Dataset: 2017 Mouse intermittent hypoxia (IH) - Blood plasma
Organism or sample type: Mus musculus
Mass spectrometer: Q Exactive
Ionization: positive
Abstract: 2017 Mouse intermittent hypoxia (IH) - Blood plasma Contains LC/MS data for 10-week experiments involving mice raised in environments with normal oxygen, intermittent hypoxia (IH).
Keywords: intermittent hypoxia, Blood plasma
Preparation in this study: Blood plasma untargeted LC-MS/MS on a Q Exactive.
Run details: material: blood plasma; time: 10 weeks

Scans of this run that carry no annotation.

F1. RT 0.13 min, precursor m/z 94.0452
    53.0391 3
    55.0547 4
    62.0242 2
    64.9552 1
    65.0390 1
    67.0546 21
    68.0498 4
    71.0294 100
    72.0282 17
    77.0086 1
    80.0346 25
    81.0334 4
    91.0543 1

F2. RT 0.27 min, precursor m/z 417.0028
    62.9822 5
    96.9220 4
    199.9914 32
    221.0188 3
    244.8706 2
    255.0331 11
    269.0486 5
    280.0923 3
    323.0206 7
    337.0362 6
    353.0312 2
    359.0441 9
    381.0262 100
    382.0296 11

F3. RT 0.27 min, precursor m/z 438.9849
    62.9822 4
    80.9481 1
    135.0033 3
    154.9694 1
    171.9960 2
    191.0409 1
    199.9914 5
    255.0330 2
    323.0203 1
    335.0204 1
    381.0272 13
    403.0081 100
    404.0113 10
    405.0126 1

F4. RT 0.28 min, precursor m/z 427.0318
    62.9822 6
    96.9219 6
    132.0036 2
    135.0033 3
    199.9914 36
    244.8709 2
    255.0330 12
    269.0485 3
    309.0411 2
    323.0205 8
    337.0362 7
    353.0312 3
    381.0262 100
    382.0296 13

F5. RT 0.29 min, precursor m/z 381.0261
    62.9822 14
    80.9481 3
    132.0036 5
    135.0033 15
    171.9960 4
    199.9914 66
    203.0534 33
    255.0330 24
    269.0486 6
    309.0413 4
    323.0205 14
    337.0362 12
    353.0312 4
    381.0262 100

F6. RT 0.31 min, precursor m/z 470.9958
    62.9822 7
    80.9481 11
    82.9451 7
    150.9772 6
    199.9914 30
    244.8707 7
    255.0331 10
    323.0207 7
    337.0361 6
    353.0298 6
    381.0266 100
    382.0305 13
    403.0081 93
    404.0113 12

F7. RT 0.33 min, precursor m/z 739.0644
    80.9481 41
    135.0033 22
    199.9914 100
    203.0534 47
    255.0330 24
    269.0486 45
    315.0542 12
    315.0802 36
    337.0362 27
    337.0620 28
    359.0441 41
    381.0277 58
    403.0080 46
    739.0612 11

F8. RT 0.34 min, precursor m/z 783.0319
    80.9480 13
    82.9451 5
    96.9219 5
    104.1073 2
    112.8960 4
    135.0034 16
    169.9863 2
    191.0408 8
    203.0534 18
    257.0747 2
    315.0802 100
    316.0833 7
    317.0853 2
    403.0082 15

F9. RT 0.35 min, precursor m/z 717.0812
    132.0037 7
    199.9915 27
    203.0534 12
    203.0775 14
    204.0249 11
    255.0331 9
    269.0488 22
    315.0802 100
    316.0837 11
    337.0366 8
    337.0621 19
    359.0442 46
    381.0263 35
    403.0081 22

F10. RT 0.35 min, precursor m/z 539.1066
    132.0036 2
    199.9913 5
    204.0249 4
    255.0329 2
    257.0486 3
    269.0487 18
    287.0593 7
    301.0388 4
    315.0549 2
    315.0809 5
    359.0450 100
    360.0493 11
    381.0276 2
    403.0085 2

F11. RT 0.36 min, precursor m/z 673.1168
    132.0037 3
    182.0428 3
    199.9913 9
    203.0774 5
    204.0248 10
    247.0668 4
    279.0566 5
    315.0802 100
    316.0836 12
    337.0621 98
    338.0654 12
    359.0442 3
    381.0262 31
    382.0296 4

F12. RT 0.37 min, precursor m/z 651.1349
    182.0428 3
    199.9914 2
    204.0248 2
    257.0746 2
    269.0487 7
    287.0593 3
    301.0388 2
    315.0802 100
    316.0835 12
    317.0847 1
    337.0622 1
    359.0444 40
    360.0480 5
